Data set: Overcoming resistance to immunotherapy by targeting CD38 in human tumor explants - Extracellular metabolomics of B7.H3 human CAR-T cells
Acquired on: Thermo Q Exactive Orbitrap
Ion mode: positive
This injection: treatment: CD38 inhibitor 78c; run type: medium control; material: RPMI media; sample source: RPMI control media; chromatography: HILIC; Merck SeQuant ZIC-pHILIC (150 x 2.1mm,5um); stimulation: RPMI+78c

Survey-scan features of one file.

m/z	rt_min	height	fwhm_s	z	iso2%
159.092	4.39	3.8e5	21	-	-
324.092	4.41	1.2e6	16	-	-
352.938	4.41	4.4e5	23	-	-
112.087	4.43	3.6e6	5	-	-
126.055	4.43	3.1e6	16	1	-
137.082	4.43	2.1e6	6	-	-
73.076	4.43	1.8e6	5	-	-
110.072	4.43	1.7e6	5	-	-
297.108	4.43	1.4e6	29	1	-
98.071	4.43	1.4e6	5	-	-
154.098	4.43	1.3e6	5	-	-
125.082	4.43	1.2e6	10	-	-
136.087	4.43	1.1e6	5	-	-
187.072	4.43	8.9e5	12	-	-
163.098	4.43	8.8e5	16	-	-
206.103	4.43	5.7e5	9	-	-
259.129	4.43	5.7e5	9	-	-
217.119	4.43	5.2e5	15	-	-
139.098	4.43	5.1e5	8	-	-
244.118	4.43	4.9e5	21	-	-
165.077	4.43	4.6e5	10	-	-
176.092	4.43	4.5e5	12	-	-
204.124	4.43	3.6e5	16	-	-
727.209	4.45	2.3e6	20	-	-
597.206	4.45	2.3e6	9	1	-
114.038	4.45	1.9e6	11	-	-
114.061	4.45	1.6e6	6	-	-
397.081	4.45	1.1e6	61	-	-
230.114	4.45	1.1e6	16	-	-
353.146	4.45	9.0e5	25	-	-
198.078	4.45	7.4e5	8	-	-
166.050	4.45	6.5e5	9	-	-
292.128	4.45	5.2e5	15	-	-
290.087	4.45	4.7e5	28	-	-
139.042	4.45	4.0e5	9	-	-
90.055	4.45	3.7e5	23	-	-
146.118	4.47	1.3e6	23	-	-
261.108	4.47	1.1e6	21	-	-
246.114	4.47	6.0e5	20	-	-
114.061	4.48	2.8e6	14	-	-
467.197	4.48	9.7e5	13	1	-
403.183	4.50	1.8e6	9	1	-
86.071	4.50	1.7e6	6	-	-
214.071	4.50	1.6e6	20	-	-
550.198	4.50	1.3e6	10	1	-
210.134	4.50	7.7e5	10	-	-
114.052	4.50	6.7e5	13	-	-
275.139	4.50	4.7e5	32	-	-
73.076	4.52	2.8e6	5	-	-
101.071	4.52	1.8e6	6	-	-
98.071	4.52	1.8e6	6	-	-
140.082	4.52	1.6e6	3	-	-
137.082	4.52	1.5e6	5	-	-
97.076	4.52	1.2e6	6	-	-
113.071	4.52	1.1e6	5	-	-
333.177	4.52	1.0e6	18	-	-
155.093	4.52	8.5e5	7	-	-
128.082	4.52	8.5e5	8	-	-
164.082	4.52	6.8e5	10	-	-
148.087	4.52	5.8e5	8	-	-
231.149	4.52	5.5e5	36	-	-
420.170	4.52	4.8e5	15	-	-
164.118	4.52	4.1e5	11	-	-
283.122	4.52	4.1e5	26	-	-
437.150	4.52	3.9e5	17	-	-
422.186	4.54	3.5e6	21	-	-
173.092	4.54	1.4e6	21	-	-
141.066	4.54	1.3e6	15	-	-
114.054	4.54	1.0e6	6	-	-
123.040	4.54	7.4e5	86	-	-
114.076	4.56	1.0e6	5	-	-
116.067	4.56	6.5e5	16	-	-
152.022	4.56	4.8e5	18	-	-
114.035	4.58	2.6e6	16	-	-
114.099	4.58	2.4e6	15	-	-
212.103	4.58	1.3e6	29	-	-
488.158	4.58	5.2e5	15	-	-
326.146	4.58	4.1e5	15	-	-
114.098	4.60	2.6e6	10	-	-
114.073	4.60	1.8e6	15	-	-
114.074	4.60	1.2e6	15	-	-
166.073	4.62	2.9e6	16	-	-
129.066	4.62	2.2e6	14	-	-
423.189	4.62	8.1e5	21	-	-
216.106	4.62	3.8e5	14	-	-
86.071	4.66	2.5e6	7	-	-
85.076	4.66	1.7e6	14	-	-
469.195	4.66	8.9e5	23	-	-
359.158	4.66	5.6e5	18	-	-
198.101	4.66	4.4e5	9	-	-
215.103	4.68	3.2e6	18	-	-
228.122	4.68	1.6e6	13	-	-
114.038	4.68	1.2e6	8	-	-
168.150	4.68	4.5e5	17	-	-
118.082	4.68	4.4e5	13	-	-
339.141	4.70	2.0e6	11	-	-
402.115	4.70	2.0e6	17	1	-
115.072	4.70	8.8e5	16	-	-
170.093	4.70	8.4e5	22	-	-
441.198	4.70	4.7e5	16	-	-
242.158	4.70	4.3e5	20	-	-
469.176	4.70	3.5e5	15	-	-
278.087	4.71	1.9e6	17	1	-
128.034	4.71	9.5e5	15	-	-
233.096	4.71	5.2e5	25	-	-
131.049	4.73	2.7e6	5	-	-
226.082	4.73	2.0e6	16	-	-
199.085	4.73	1.6e6	33	-	-
198.097	4.73	9.4e5	22	-	-
181.080	4.73	6.8e5	26	-	-
171.149	4.73	5.4e5	13	-	-
322.176	4.73	5.0e5	22	-	-
241.155	4.75	2.9e6	22	-	-
237.087	4.75	9.2e5	17	-	-
350.121	4.75	6.3e5	25	-	-
162.076	4.75	3.8e5	9	-	-
120.075	4.77	1.9e6	21	-	-
353.098	4.77	1.4e6	28	-	-
508.186	4.77	6.3e5	11	-	-
144.138	4.77	3.6e5	11	-	-
250.092	4.79	2.3e6	28	-	-
154.098	4.79	1.7e6	9	-	-
377.094	4.79	1.2e6	20	-	-
112.051	4.79	1.1e6	16	-	-
298.114	4.79	7.7e5	13	-	-
189.070	4.79	4.8e5	31	-	-
264.124	4.79	3.9e5	7	-	-
597.205	4.81	1.6e6	16	-	-
518.196	4.81	1.3e6	18	-	-
88.076	4.81	1.1e6	9	-	-
200.092	4.81	1.1e6	56	-	-
166.065	4.81	6.8e5	8	-	-
166.107	4.81	4.9e5	8	-	-
270.109	4.81	3.7e5	17	-	-
331.109	4.83	2.7e6	31	1	-
263.121	4.83	1.1e6	30	-	-
120.088	4.83	1.0e6	11	-	-
120.117	4.83	8.9e5	7	-	-
217.064	4.83	8.3e5	29	-	-
267.077	4.83	5.9e5	22	-	-
172.080	4.83	4.5e5	13	-	-
114.037	4.85	2.3e6	24	-	-
174.058	4.85	1.8e6	25	-	-
119.073	4.85	1.2e6	14	-	-
121.065	4.85	1.0e6	18	-	-
124.085	4.85	8.3e5	17	-	-
311.037	4.85	6.2e5	24	-	-
155.045	4.85	5.4e5	14	-	-
314.110	4.85	4.7e5	11	-	-
199.117	4.85	4.5e5	16	-	-
217.140	4.85	4.1e5	16	-	-
705.226	4.87	2.7e6	18	-	-
121.078	4.87	2.3e6	15	-	-
311.123	4.87	2.1e6	26	-	-
91.054	4.87	1.9e6	20	-	-
560.207	4.87	1.9e6	18	-	-
404.218	4.87	1.0e6	20	-	-
396.131	4.87	8.0e5	20	-	-
105.070	4.87	7.6e5	16	-	-
174.113	4.87	7.2e5	31	-	-
88.278	4.87	6.0e5	22	-	-
222.080	4.87	5.9e5	41	-	-
93.070	4.87	5.7e5	13	-	-
467.196	4.87	5.0e5	16	-	-
420.202	4.87	4.9e5	8	-	-
167.084	4.89	3.5e6	16	-	-
550.198	4.89	2.3e6	14	1	-
166.062	4.89	1.0e6	11	-	-
158.090	4.89	8.4e5	14	-	-
347.083	4.89	6.5e5	36	-	-
519.199	4.89	5.0e5	8	-	-
178.118	4.89	4.9e5	13	-	-
166.077	4.91	2.4e6	18	-	-
727.208	4.91	2.3e6	22	1	14
120.066	4.91	1.8e6	9	-	-
210.050	4.91	1.6e6	20	-	-
128.053	4.91	1.6e6	31	-	-
166.075	4.91	1.5e6	11	-	-
148.076	4.91	1.3e6	14	-	-
120.073	4.91	9.4e5	16	-	-
102.047	4.91	9.1e5	16	-	-
79.054	4.91	8.3e5	14	-	-
74.097	4.91	7.4e5	16	-	-
91.053	4.91	4.1e5	44	-	-
166.143	4.92	2.0e6	10	-	-
119.069	4.92	1.8e6	16	-	-
77.038	4.92	1.6e6	13	-	-
120.116	4.92	1.5e6	14	-	-
110.071	4.92	1.5e6	5	-	-
98.071	4.92	1.3e6	7	-	-
145.084	4.92	1.1e6	14	-	-
166.031	4.92	9.7e5	11	-	-
166.101	4.92	8.1e5	13	-	-
162.039	4.92	7.0e5	18	-	-
120.090	4.92	6.8e5	20	-	-
140.082	4.92	5.9e5	31	-	-
464.161	4.92	5.9e5	13	-	-
353.291	4.92	5.2e5	20	-	-
231.149	4.92	3.8e5	24	-	-
405.221	4.92	3.5e5	14	-	-
